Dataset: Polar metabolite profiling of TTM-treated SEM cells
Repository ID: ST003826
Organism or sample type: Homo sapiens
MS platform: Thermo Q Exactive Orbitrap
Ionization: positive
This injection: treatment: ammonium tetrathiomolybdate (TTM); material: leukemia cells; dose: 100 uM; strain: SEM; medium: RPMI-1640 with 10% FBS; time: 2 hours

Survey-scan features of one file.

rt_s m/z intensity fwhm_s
1134 630.786 3.5e5 8
1134 608.778 3.3e5 7
1134 692.787 2.6e5 12
1134 714.769 2.4e5 10
1134 586.822 2.4e5 13
1134 608.805 2.4e5 13
1134 670.805 2.4e5 12
1134 652.768 2.3e5 13
1134 436.842 2.0e5 14
1134 736.752 1.5e5 9
1134 648.823 1.5e5 16
1134 776.769 1.3e5 9
1134 838.769 1.3e5 7
1134 754.787 1.3e5 8
1134 331.003 1.2e5 78
1134 780.715 1.2e5 10
1134 714.741 1.1e5 14
1134 101.071 1.1e5 78
1134 758.732 1.0e5 6
1134 141.066 9.4e4 69
1135 418.857 6.6e5 16
1135 440.839 4.9e5 15
1135 330.877 3.2e5 14
1135 546.805 3.1e5 12
1135 502.840 2.8e5 14
1135 542.859 2.0e5 12
1135 109.102 1.5e5 77
1135 820.734 1.1e5 12
1135 164.007 1.1e5 39
1135 171.186 1.0e5 74
1136 268.903 3.5e5 21
1136 184.074 3.3e5 9
1136 312.893 3.1e5 20
1136 144.922 2.6e5 8
1136 564.840 1.8e5 12
1136 732.804 1.3e5 16
1136 75.056 1.3e5 81
1136 144.936 1.2e5 22
1136 752.724 1.1e5 10
1136 100.076 1.1e5 76
1136 147.077 1.0e5 10
1136 143.082 9.1e4 16
1136 374.867 8.8e4 10
1138 334.875 9.5e5 16
1138 584.760 3.6e5 29
1138 480.858 2.3e5 15
1138 540.796 1.8e5 38
1138 668.743 1.5e5 20
1138 228.910 1.5e5 20
1138 624.778 1.5e5 31
1138 624.752 1.4e5 13
1138 730.744 1.4e5 12
1138 770.759 1.1e5 16
1138 854.743 1.1e5 7
1138 116.071 1.0e5 76
1139 224.913 7.9e5 20
1139 518.788 4.3e5 22
1139 243.981 2.6e5 26
1139 138.092 2.4e5 76
1139 358.854 1.9e5 16
1139 690.725 1.8e5 20
1139 708.760 1.4e5 19
1139 684.716 1.3e5 40
1139 198.923 1.3e5 28
1139 136.112 1.2e5 81
1140 686.778 1.6e5 11
1140 414.821 1.5e5 27
1140 580.815 1.1e5 26
1141 478.796 7.4e5 34
1141 80.954 2.7e5 23
1141 664.796 1.1e5 28
1141 252.897 1.0e5 22
1141 144.937 8.9e4 21
1142 434.831 3.6e5 23
1142 456.814 3.3e5 26
1142 600.734 3.0e5 35
1142 534.762 2.8e5 35
1142 374.828 2.4e5 35
1142 496.832 2.1e5 19
1142 518.814 1.9e5 23
1142 640.752 1.8e5 25
1142 562.778 1.6e5 26
1142 602.797 1.6e5 30
1142 702.753 1.5e5 35
1142 646.760 1.5e5 32
1142 534.788 1.4e5 31
1142 618.770 1.2e5 36
1142 480.794 1.2e5 20
1142 718.726 1.2e5 26
1142 746.718 1.2e5 32
1142 706.699 1.1e5 39
1142 680.770 9.0e4 34
1143 494.770 5.3e5 38
1143 144.922 2.8e5 23
1143 144.933 2.6e5 23
1143 472.788 2.3e5 28
1143 390.802 2.1e5 20
1143 616.707 2.1e5 26
1143 578.752 1.6e5 30
1143 662.734 1.5e5 30
1143 556.770 1.5e5 26
1143 558.833 1.4e5 25
1143 496.768 1.3e5 24
1143 724.735 1.2e5 33
1143 640.726 1.1e5 27
1143 722.672 1.1e5 26
1143 768.699 1.1e5 15
1143 656.726 1.0e5 26
1143 196.938 9.7e4 28
1145 350.849 5.4e5 23
1145 202.893 3.2e5 20
1145 324.831 2.9e5 20
1145 450.806 2.5e5 19
1145 328.867 1.9e5 21
1145 279.160 1.9e5 81
1145 240.887 1.8e5 20
1145 346.851 1.4e5 21
1145 284.877 1.3e5 20
1145 252.049 1.3e5 40
1145 251.055 1.3e5 48
1145 421.175 1.3e5 69
1145 428.823 9.5e4 18
1145 244.884 9.3e4 18
1145 352.847 8.9e4 16
1146 428.797 6.6e5 25
1146 181.034 1.1e5 73
1147 178.874 6.5e5 16
1147 216.868 5.1e5 16
1147 298.814 3.5e5 16
1147 338.807 3.1e5 18
1147 96.928 2.9e5 22
1147 512.807 1.6e5 16
1147 155.107 1.4e5 83
1147 382.797 1.3e5 16
1147 412.848 1.3e5 20
1147 466.780 1.2e5 19
1147 210.090 1.2e5 38
1147 164.898 1.1e5 19
1147 574.806 1.0e5 24
1147 406.777 9.4e4 19
1147 260.858 9.0e4 14
1147 340.805 8.7e4 18
1148 388.805 8.2e5 24
1148 129.139 6.4e5 130
1148 366.823 3.2e5 19
1148 404.779 2.9e5 20
1148 444.771 2.8e5 21
1148 186.197 2.1e5 74
1148 488.762 1.2e5 24
1148 160.896 1.2e5 9
1148 300.812 1.1e5 15
1148 399.252 1.1e5 77
1148 612.761 1.0e5 14
1148 266.152 9.4e4 20
1148 154.123 9.2e4 74
1149 510.744 3.2e5 25
1149 596.789 1.5e5 13
1149 700.690 1.3e5 31
1149 218.866 1.1e5 15
1149 512.742 9.8e4 21
1149 634.744 9.2e4 21
1149 762.691 8.9e4 34
1149 694.682 8.8e4 22
1149 572.744 8.7e4 26
1150 140.127 1.8e5 82
1150 430.795 1.4e5 24
1150 526.718 1.3e5 22
1150 594.726 1.2e5 24
1152 550.736 1.7e5 24
1152 740.709 1.3e5 26
1152 678.708 1.2e5 30
1153 160.181 4.5e5 84
1153 147.169 3.8e5 84
1156 420.333 2.3e5 86
1156 212.213 1.9e5 92
1156 170.118 1.3e5 79
1156 142.050 1.1e5 73
1158 473.266 9.9e4 74
1159 179.036 2.3e5 82
1160 191.165 1.7e5 83
1162 429.241 1.2e5 65
1171 237.197 1.6e5 84
1171 199.170 1.0e5 81
1172 154.045 2.5e5 78
1172 171.138 1.9e5 77
1172 239.149 1.8e5 74
1172 159.158 1.4e5 78
1172 139.051 9.9e4 73
1172 190.050 9.8e4 68
1182 172.134 6.5e5 77
1182 194.118 5.6e5 77
1182 168.139 2.6e5 84
1182 120.066 9.4e4 78
1183 102.055 1.4e5 83
1184 226.181 1.3e5 68
1185 240.143 8.9e4 52
1189 276.196 1.6e5 76
1190 241.155 1.3e5 54
1190 309.228 1.2e5 59
1191 195.123 3.7e5 77
1191 161.051 2.2e5 45
1191 139.018 1.3e5 45
1192 230.140 1.1e5 76
1194 180.087 1.8e5 66
1195 210.101 8.9e4 66
1195 312.901 8.8e4 17
1196 251.186 2.5e5 68
1196 284.198 1.0e5 31
1196 180.045 9.1e4 46
1198 237.170 9.8e4 46
